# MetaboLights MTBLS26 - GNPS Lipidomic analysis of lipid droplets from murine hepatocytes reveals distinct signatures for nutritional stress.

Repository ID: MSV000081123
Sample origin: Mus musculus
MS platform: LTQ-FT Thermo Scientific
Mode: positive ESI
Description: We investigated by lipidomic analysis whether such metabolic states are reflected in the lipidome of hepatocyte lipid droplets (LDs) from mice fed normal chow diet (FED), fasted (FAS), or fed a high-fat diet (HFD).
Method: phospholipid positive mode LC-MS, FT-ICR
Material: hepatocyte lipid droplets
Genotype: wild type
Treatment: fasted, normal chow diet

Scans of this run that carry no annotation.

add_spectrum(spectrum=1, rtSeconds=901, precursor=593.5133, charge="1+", mass_to_charge=[237.191, 239.199, 245.161, 257.119, 263.116, 265.213, 311.145, 312.678, 313.205, 319.357, 337.230, 339.259, 483.495, 501.436, 519.530, 575.464], y=[3, 4, 7, 6, 11, 2, 4, 4, 51, 2, 44, 8, 2, 25, 9, 100])

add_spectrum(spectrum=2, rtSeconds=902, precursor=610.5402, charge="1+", mass_to_charge=[245.162, 263.150, 311.125, 313.189, 331.000, 337.205, 339.249, 575.445, 593.271], y=[2, 6, 6, 100, 4, 61, 7, 75, 31])

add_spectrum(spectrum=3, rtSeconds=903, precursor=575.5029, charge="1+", mass_to_charge=[134.925, 149.015, 161.024, 163.040, 171.037, 175.021, 177.036, 188.984, 237.064, 239.038, 245.166, 263.135, 265.180, 301.179, 313.183, 319.220, 339.187, 501.521], y=[14, 12, 12, 19, 9, 16, 10, 13, 15, 18, 28, 60, 12, 11, 100, 97, 11, 19])

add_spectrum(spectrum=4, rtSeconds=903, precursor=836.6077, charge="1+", mass_to_charge=[294.365, 506.412, 507.439, 508.363, 524.385, 525.444, 526.387, 537.657, 550.267, 551.378, 552.338, 569.548, 570.342, 651.475, 652.454, 738.419, 776.529, 818.703], y=[9, 34, 66, 11, 83, 71, 25, 7, 82, 69, 36, 23, 9, 100, 13, 28, 25, 7])

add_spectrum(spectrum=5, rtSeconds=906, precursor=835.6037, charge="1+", mass_to_charge=[262.772, 269.226, 450.298, 506.353, 507.272, 515.372, 524.363, 525.537, 537.577, 550.352, 551.275, 569.281, 651.459, 654.598, 661.635, 679.446, 775.288, 792.198], y=[6, 4, 4, 82, 5, 3, 54, 8, 4, 100, 18, 3, 8, 4, 4, 5, 39, 4])

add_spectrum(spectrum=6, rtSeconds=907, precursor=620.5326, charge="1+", mass_to_charge=[337.217, 339.229, 433.395, 447.401, 509.432, 510.457, 527.455, 528.453, 545.427, 546.420, 583.355, 584.411, 601.482, 602.449], y=[3, 4, 3, 3, 4, 4, 40, 29, 27, 21, 3, 5, 100, 82])

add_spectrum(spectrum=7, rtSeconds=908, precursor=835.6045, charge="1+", mass_to_charge=[355.857, 506.302, 524.244, 525.477, 537.590, 547.432, 549.291, 550.303, 551.289, 563.789, 568.107, 569.312, 604.624, 651.322, 652.751, 693.545, 775.441, 776.359], y=[9, 54, 47, 12, 4, 4, 4, 100, 32, 6, 22, 10, 5, 13, 6, 12, 9, 5])

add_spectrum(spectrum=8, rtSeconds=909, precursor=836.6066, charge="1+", mass_to_charge=[465.146, 506.407, 507.455, 524.376, 525.256, 526.229, 550.252, 551.328, 552.289, 568.422, 583.556, 651.511, 652.291, 653.389, 719.745, 738.583, 776.156, 817.777], y=[5, 53, 45, 52, 48, 14, 98, 100, 16, 11, 9, 12, 15, 5, 6, 20, 21, 8])

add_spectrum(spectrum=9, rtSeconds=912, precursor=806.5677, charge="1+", mass_to_charge=[184.091, 275.027, 446.384, 470.136, 504.591, 523.291, 524.540, 530.772, 623.447, 626.166, 747.366, 748.010, 763.556], y=[100, 16, 16, 5, 6, 24, 19, 15, 10, 9, 80, 16, 5])

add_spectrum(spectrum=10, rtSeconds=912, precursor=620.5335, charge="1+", mass_to_charge=[337.200, 339.211, 340.244, 433.347, 509.452, 510.465, 527.457, 528.474, 545.428, 546.443, 583.451, 584.484, 601.463, 602.454], y=[4, 5, 2, 2, 5, 4, 35, 36, 24, 23, 5, 5, 100, 99])

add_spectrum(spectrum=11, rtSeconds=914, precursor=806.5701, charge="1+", mass_to_charge=[183.972, 264.185, 531.135, 550.686, 574.816, 623.440, 623.943, 644.726, 651.384, 651.940, 746.912, 747.505], y=[100, 11, 5, 11, 9, 30, 4, 16, 9, 6, 21, 70])

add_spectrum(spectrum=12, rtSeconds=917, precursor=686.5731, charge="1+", mass_to_charge=[178.091, 287.278, 333.091, 337.315, 341.372, 355.320, 429.037, 431.042, 432.402, 559.589, 668.402, 669.578], y=[6, 25, 4, 31, 100, 13, 72, 15, 16, 11, 17, 79])

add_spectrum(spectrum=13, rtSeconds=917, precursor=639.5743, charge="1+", mass_to_charge=[255.126, 269.053, 283.330, 311.246, 327.292, 337.224, 338.034, 339.124, 340.222, 341.422, 342.220, 353.378, 358.887, 359.443, 383.382, 604.519, 621.764, 622.443], y=[7, 7, 23, 15, 9, 11, 12, 57, 58, 12, 15, 9, 15, 10, 17, 100, 28, 86])

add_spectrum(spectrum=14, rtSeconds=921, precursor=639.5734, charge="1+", mass_to_charge=[283.237, 303.293, 311.310, 313.189, 327.315, 337.176, 338.168, 339.201, 340.232, 341.301, 342.213, 353.290, 359.397, 383.253, 603.494, 604.472, 620.832, 622.392], y=[10, 6, 15, 9, 9, 7, 8, 33, 22, 22, 15, 6, 13, 9, 15, 63, 10, 100])

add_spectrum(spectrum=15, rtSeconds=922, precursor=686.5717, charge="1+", mass_to_charge=[287.220, 339.237, 341.217, 343.113, 365.377, 404.362, 421.411, 429.120, 429.946, 431.045, 432.146, 570.541, 613.364, 651.495, 652.389, 652.909, 668.730, 669.339], y=[9, 33, 100, 20, 13, 12, 4, 17, 24, 5, 5, 12, 3, 34, 34, 3, 10, 74])

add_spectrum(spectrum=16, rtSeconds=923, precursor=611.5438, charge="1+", mass_to_charge=[155.175, 173.062, 175.961, 225.008, 305.231, 307.174, 312.329, 313.265, 314.173, 337.266, 338.333, 355.022, 356.123, 371.993, 575.397, 576.463, 593.185, 594.147], y=[3, 7, 3, 9, 4, 4, 8, 100, 71, 39, 36, 18, 21, 4, 5, 100, 9, 28])

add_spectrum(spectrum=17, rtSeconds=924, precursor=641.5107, mass_to_charge=[269.190, 283.244, 293.253, 303.151, 305.075, 311.197, 313.317, 337.222, 339.243, 341.400, 355.365, 359.213, 361.189, 622.561, 623.459], y=[3, 4, 8, 29, 7, 13, 9, 21, 21, 4, 10, 100, 30, 15, 9])

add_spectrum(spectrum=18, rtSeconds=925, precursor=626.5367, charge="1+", mass_to_charge=[144.940, 156.978, 168.019, 171.131, 201.213, 256.206, 269.266, 282.120, 287.278, 297.184, 313.297, 327.336, 339.245, 340.310, 343.149, 465.459, 608.560, 609.487], y=[12, 12, 13, 11, 12, 15, 11, 15, 17, 12, 30, 26, 43, 30, 17, 100, 13, 33])

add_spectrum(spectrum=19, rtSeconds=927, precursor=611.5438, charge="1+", mass_to_charge=[161.103, 243.279, 246.108, 264.257, 313.365, 314.196, 317.274, 338.399, 345.268, 354.918, 356.018, 425.399, 529.471, 575.628, 576.551, 577.998, 593.482, 601.901], y=[14, 14, 15, 49, 95, 92, 22, 16, 22, 38, 76, 29, 16, 18, 100, 17, 50, 23])

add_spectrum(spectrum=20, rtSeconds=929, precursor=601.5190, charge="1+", mass_to_charge=[149.023, 159.127, 161.008, 163.024, 175.130, 189.100, 245.123, 247.099, 263.092, 265.204, 319.194, 321.197, 337.315, 339.217, 509.406, 527.453, 545.418, 583.416], y=[20, 10, 14, 16, 13, 13, 30, 17, 61, 68, 100, 13, 24, 82, 25, 49, 34, 13])

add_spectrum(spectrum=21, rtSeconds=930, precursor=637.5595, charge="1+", mass_to_charge=[337.207, 338.294, 339.216, 340.256, 601.452, 602.448, 619.438, 620.437], y=[36, 9, 38, 7, 100, 39, 96, 34])

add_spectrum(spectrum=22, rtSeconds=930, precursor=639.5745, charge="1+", mass_to_charge=[199.002, 211.016, 311.273, 313.078, 327.222, 337.326, 339.329, 340.274, 341.321, 353.349, 359.368, 403.453, 506.462, 604.692, 620.593, 621.322, 621.826, 622.511], y=[7, 11, 93, 8, 28, 44, 45, 18, 24, 12, 100, 9, 12, 79, 6, 17, 21, 60])

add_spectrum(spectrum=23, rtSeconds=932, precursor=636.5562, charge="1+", mass_to_charge=[337.179, 339.250, 601.464, 619.387], y=[33, 30, 100, 90])

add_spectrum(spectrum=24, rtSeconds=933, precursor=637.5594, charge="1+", mass_to_charge=[337.221, 338.219, 339.202, 340.235, 601.489, 602.471, 619.444, 620.445], y=[40, 7, 35, 7, 100, 38, 97, 29])

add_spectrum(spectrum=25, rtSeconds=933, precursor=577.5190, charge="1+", mass_to_charge=[134.966, 149.024, 151.014, 163.022, 165.098, 239.039, 246.251, 247.171, 263.136, 264.172, 265.268, 313.204, 314.195, 319.212, 320.219, 321.273, 502.454, 503.463], y=[12, 12, 8, 11, 7, 31, 7, 26, 13, 16, 100, 38, 12, 16, 22, 17, 7, 17])

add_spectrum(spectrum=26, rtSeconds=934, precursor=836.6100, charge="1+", mass_to_charge=[226.834, 309.179, 312.343, 351.306, 506.394, 507.432, 524.550, 526.266, 550.169, 551.142, 552.362, 553.558, 651.503, 749.892, 774.913, 776.665, 777.828, 818.500], y=[5, 4, 6, 7, 14, 5, 22, 10, 4, 24, 30, 5, 100, 4, 6, 8, 4, 6])

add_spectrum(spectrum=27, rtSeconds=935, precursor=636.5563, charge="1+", mass_to_charge=[337.229, 339.219, 601.466, 618.361, 619.406], y=[30, 30, 100, 3, 81])

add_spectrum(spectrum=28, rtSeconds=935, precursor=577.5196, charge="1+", mass_to_charge=[134.979, 136.999, 149.031, 151.001, 163.012, 165.072, 239.083, 246.147, 247.168, 263.131, 264.221, 265.181, 313.214, 314.190, 319.214, 320.216, 321.332, 503.406], y=[13, 7, 16, 11, 12, 10, 31, 6, 32, 11, 20, 100, 44, 7, 12, 19, 18, 14])

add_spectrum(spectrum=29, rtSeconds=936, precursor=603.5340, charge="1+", mass_to_charge=[149.042, 163.001, 245.156, 246.129, 247.197, 263.182, 264.177, 265.189, 266.175, 319.217, 320.218, 321.209, 338.204, 339.235, 340.209, 528.439, 529.419, 546.410], y=[15, 13, 16, 11, 27, 28, 32, 100, 26, 37, 39, 18, 10, 40, 24, 23, 24, 18])

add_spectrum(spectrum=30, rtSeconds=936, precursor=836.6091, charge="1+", mass_to_charge=[506.499, 524.436, 532.348, 550.478, 551.252, 552.470, 569.311, 570.185, 651.359, 653.541, 656.306, 694.516, 695.727, 738.723, 775.692, 776.566, 777.298, 777.823], y=[17, 30, 18, 11, 23, 8, 15, 7, 100, 10, 7, 14, 9, 10, 13, 10, 20, 11])

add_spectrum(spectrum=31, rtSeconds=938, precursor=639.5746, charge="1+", mass_to_charge=[286.989, 303.317, 311.184, 327.282, 337.246, 339.342, 340.404, 341.363, 342.254, 351.228, 353.049, 359.208, 383.350, 471.257, 567.272, 604.565, 622.128, 622.637], y=[8, 13, 7, 18, 15, 74, 13, 11, 11, 9, 10, 41, 24, 11, 12, 100, 28, 29])

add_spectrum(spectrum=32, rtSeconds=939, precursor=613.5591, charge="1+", mass_to_charge=[152.008, 185.086, 264.328, 287.319, 313.005, 314.323, 315.223, 327.385, 337.187, 339.330, 359.229, 390.360, 391.750, 445.349, 539.137, 578.591, 594.682, 595.542], y=[11, 9, 100, 11, 20, 8, 7, 97, 10, 16, 26, 23, 11, 20, 13, 8, 13, 46])

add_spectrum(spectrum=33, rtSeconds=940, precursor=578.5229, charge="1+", mass_to_charge=[134.969, 149.036, 150.970, 163.039, 165.004, 221.145, 239.043, 240.048, 247.148, 248.194, 265.171, 266.183, 313.186, 314.223, 321.198, 322.231, 503.363, 504.555], y=[11, 13, 8, 8, 7, 6, 30, 10, 32, 14, 100, 45, 26, 15, 15, 7, 9, 12])

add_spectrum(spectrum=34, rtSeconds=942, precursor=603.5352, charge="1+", mass_to_charge=[149.018, 162.976, 245.137, 247.190, 262.252, 263.155, 264.212, 265.183, 266.179, 319.232, 320.245, 321.231, 339.208, 340.250, 341.214, 528.442, 529.439, 546.426], y=[16, 12, 12, 25, 11, 24, 20, 100, 15, 31, 25, 18, 37, 18, 9, 17, 21, 12])

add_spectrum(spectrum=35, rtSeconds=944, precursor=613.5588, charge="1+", mass_to_charge=[144.891, 159.105, 208.955, 264.164, 265.173, 277.293, 295.263, 327.356, 356.183, 357.365, 359.298, 366.711, 421.464, 521.502, 539.367, 578.407, 595.579, 596.483], y=[10, 11, 7, 100, 32, 10, 14, 51, 14, 9, 11, 9, 11, 8, 9, 11, 10, 25])

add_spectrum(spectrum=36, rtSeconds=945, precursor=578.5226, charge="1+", mass_to_charge=[134.998, 137.011, 149.023, 151.016, 163.030, 165.013, 239.081, 240.052, 247.166, 248.171, 265.159, 266.155, 313.208, 314.227, 321.204, 322.178, 503.411, 504.543], y=[13, 6, 12, 10, 7, 8, 25, 10, 27, 11, 100, 36, 24, 12, 12, 7, 8, 10])

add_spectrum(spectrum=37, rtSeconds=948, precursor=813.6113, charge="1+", mass_to_charge=[183.952, 184.984, 185.931, 186.952, 526.335, 529.250, 550.545, 628.410], y=[100, 44, 40, 5, 4, 3, 2, 10])

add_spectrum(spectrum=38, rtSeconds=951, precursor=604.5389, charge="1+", mass_to_charge=[149.022, 163.017, 165.009, 245.141, 247.143, 248.157, 263.147, 264.185, 265.182, 266.194, 319.230, 321.270, 339.254, 340.275, 341.246, 529.433, 530.467, 586.447], y=[11, 8, 5, 5, 27, 6, 8, 17, 100, 21, 12, 16, 28, 9, 6, 17, 7, 8])

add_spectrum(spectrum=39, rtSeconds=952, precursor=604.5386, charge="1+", mass_to_charge=[148.996, 151.022, 163.126, 165.013, 247.174, 248.214, 263.206, 264.194, 265.179, 266.197, 319.227, 321.207, 339.246, 340.272, 341.296, 529.445, 530.500, 586.465], y=[12, 6, 9, 5, 30, 5, 8, 18, 100, 23, 10, 16, 26, 10, 5, 16, 7, 6])

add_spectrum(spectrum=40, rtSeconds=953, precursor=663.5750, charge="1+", mass_to_charge=[269.130, 311.273, 341.273, 351.261, 383.455, 407.399, 551.296, 607.346, 628.182, 629.771, 645.691, 646.818], y=[14, 8, 5, 53, 6, 94, 100, 57, 7, 15, 34, 5])

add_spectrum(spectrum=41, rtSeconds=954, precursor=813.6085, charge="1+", mass_to_charge=[183.951, 184.964, 185.997, 528.460, 529.321, 628.397, 795.389], y=[100, 28, 19, 2, 3, 4, 2])

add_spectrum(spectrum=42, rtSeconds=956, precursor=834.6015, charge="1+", mass_to_charge=[383.277, 399.474, 476.355, 506.478, 524.417, 550.413, 554.612, 568.350, 603.350, 649.619, 650.450, 651.548, 693.327, 736.820, 773.826, 774.392, 774.914, 775.476], y=[12, 3, 8, 5, 13, 18, 4, 22, 4, 35, 12, 12, 11, 3, 10, 52, 74, 100])

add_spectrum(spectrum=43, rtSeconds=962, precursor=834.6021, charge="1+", mass_to_charge=[263.315, 369.439, 488.209, 494.315, 506.322, 522.401, 550.242, 618.907, 629.649, 649.203, 651.368, 654.367, 693.454, 774.226, 775.383, 798.973, 802.976, 815.574], y=[2, 8, 3, 4, 7, 10, 30, 7, 3, 3, 8, 3, 12, 3, 100, 4, 7, 5])

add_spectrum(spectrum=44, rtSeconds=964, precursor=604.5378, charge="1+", mass_to_charge=[149.002, 162.998, 177.011, 245.154, 247.170, 248.170, 263.174, 264.230, 265.212, 266.197, 319.168, 321.247, 339.220, 340.300, 341.280, 529.425, 530.403, 586.481], y=[10, 8, 4, 4, 29, 6, 7, 16, 100, 24, 10, 15, 25, 9, 6, 16, 9, 6])

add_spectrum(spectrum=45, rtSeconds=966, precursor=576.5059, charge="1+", mass_to_charge=[135.061, 149.051, 160.972, 163.109, 175.039, 237.189, 239.082, 245.140, 246.244, 263.160, 264.171, 265.136, 313.212, 314.232, 319.246, 320.251, 501.493, 502.557], y=[13, 25, 16, 20, 15, 13, 22, 29, 14, 63, 36, 11, 52, 29, 100, 49, 14, 19])

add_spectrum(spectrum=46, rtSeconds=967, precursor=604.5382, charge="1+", mass_to_charge=[149.047, 151.009, 163.009, 177.049, 247.185, 248.224, 263.136, 264.231, 265.178, 266.161, 319.174, 321.264, 339.236, 340.334, 341.297, 529.435, 530.455, 586.438], y=[11, 5, 8, 5, 29, 7, 9, 17, 100, 20, 11, 18, 30, 11, 6, 16, 9, 5])

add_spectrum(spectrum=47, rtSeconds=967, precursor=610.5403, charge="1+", mass_to_charge=[245.203, 262.173, 263.054, 264.264, 311.027, 313.254, 315.133, 326.262, 334.357, 337.306, 339.082, 342.318, 355.158, 445.110, 456.396, 575.521, 592.990, 593.608], y=[5, 28, 10, 10, 5, 100, 2, 3, 5, 41, 3, 2, 4, 5, 7, 53, 21, 8])

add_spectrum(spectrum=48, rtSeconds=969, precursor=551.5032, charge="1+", mass_to_charge=[136.982, 150.933, 165.130, 179.025, 221.228, 239.057, 257.253, 295.324, 297.309, 313.167], y=[16, 11, 6, 2, 12, 100, 2, 4, 4, 2])

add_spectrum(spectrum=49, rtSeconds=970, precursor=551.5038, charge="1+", mass_to_charge=[136.998, 139.075, 150.987, 164.992, 179.068, 221.117, 239.042, 267.119, 295.122, 297.228, 313.318], y=[17, 3, 12, 15, 4, 11, 100, 2, 5, 4, 2])

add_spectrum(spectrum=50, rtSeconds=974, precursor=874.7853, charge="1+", mass_to_charge=[313.272, 339.295, 573.551, 575.411, 576.509, 577.435, 600.506, 601.442, 602.524, 603.433, 839.675, 856.459, 857.612], y=[3, 2, 3, 66, 6, 52, 5, 100, 3, 9, 8, 5, 63])

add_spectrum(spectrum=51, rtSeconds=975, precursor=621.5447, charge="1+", mass_to_charge=[177.053, 247.244, 265.288, 283.163, 337.332, 339.357, 341.356, 511.342, 529.441, 547.352, 585.391, 591.394, 602.589, 603.467], y=[2, 4, 10, 8, 3, 45, 4, 6, 33, 12, 3, 2, 8, 100])

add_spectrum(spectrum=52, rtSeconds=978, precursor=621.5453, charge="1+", mass_to_charge=[247.208, 249.263, 264.276, 265.108, 283.034, 319.202, 321.298, 325.291, 337.256, 339.192, 341.266, 510.768, 511.350, 528.383, 529.417, 547.477, 602.464, 603.462], y=[6, 3, 4, 15, 11, 2, 3, 3, 2, 44, 3, 2, 8, 2, 39, 12, 8, 100])

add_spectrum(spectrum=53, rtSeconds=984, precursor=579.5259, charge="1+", mass_to_charge=[135.000, 136.001, 149.029, 150.003, 150.988, 239.096, 240.104, 247.158, 248.187, 265.166, 266.132, 267.191, 314.221, 315.324, 321.294, 322.225, 504.445, 505.553], y=[11, 10, 11, 11, 15, 23, 26, 16, 23, 74, 100, 51, 15, 12, 10, 17, 10, 19])

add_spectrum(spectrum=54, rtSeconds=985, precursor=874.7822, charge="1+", mass_to_charge=[263.280, 313.210, 575.427, 576.315, 577.393, 600.459, 601.457, 603.559, 839.648, 856.857, 857.629], y=[2, 3, 63, 6, 50, 3, 100, 7, 10, 5, 60])

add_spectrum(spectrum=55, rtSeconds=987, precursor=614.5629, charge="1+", mass_to_charge=[191.961, 262.273, 264.240, 265.293, 266.290, 306.871, 331.273, 504.595, 522.273], y=[6, 3, 100, 19, 16, 6, 3, 6, 3])

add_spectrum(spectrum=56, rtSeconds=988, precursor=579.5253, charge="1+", mass_to_charge=[134.972, 149.116, 150.138, 151.008, 239.081, 240.070, 247.136, 248.162, 249.251, 265.203, 266.184, 267.185, 313.210, 314.199, 315.272, 321.238, 322.223, 505.589], y=[13, 11, 8, 9, 26, 26, 19, 26, 11, 72, 100, 35, 13, 13, 8, 11, 18, 15])

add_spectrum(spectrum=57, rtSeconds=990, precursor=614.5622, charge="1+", mass_to_charge=[174.091, 187.182, 247.276, 257.153, 264.308, 265.264, 266.230, 300.916, 329.315, 330.091, 368.284, 392.318, 522.590, 596.500], y=[3, 2, 10, 5, 100, 20, 13, 15, 9, 3, 13, 14, 6, 5])

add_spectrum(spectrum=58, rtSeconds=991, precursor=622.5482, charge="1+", mass_to_charge=[247.154, 248.234, 264.293, 265.145, 266.279, 282.989, 284.191, 337.145, 339.248, 340.240, 341.294, 512.531, 529.391, 530.470, 547.488, 548.420, 603.476, 604.469], y=[4, 3, 3, 10, 6, 5, 4, 4, 30, 27, 3, 7, 13, 32, 6, 12, 21, 100])

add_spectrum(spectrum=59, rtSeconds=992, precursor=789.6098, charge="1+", mass_to_charge=[183.939, 184.940, 185.990, 187.113, 507.489], y=[100, 35, 23, 4, 3])

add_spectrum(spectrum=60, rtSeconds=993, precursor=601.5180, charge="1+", mass_to_charge=[149.045, 161.038, 163.032, 175.035, 177.061, 189.034, 245.166, 247.273, 263.148, 265.173, 319.201, 321.340, 337.239, 339.229, 509.381, 527.427, 545.423, 583.350], y=[24, 14, 27, 17, 17, 13, 33, 28, 73, 87, 100, 14, 25, 69, 21, 51, 37, 16])
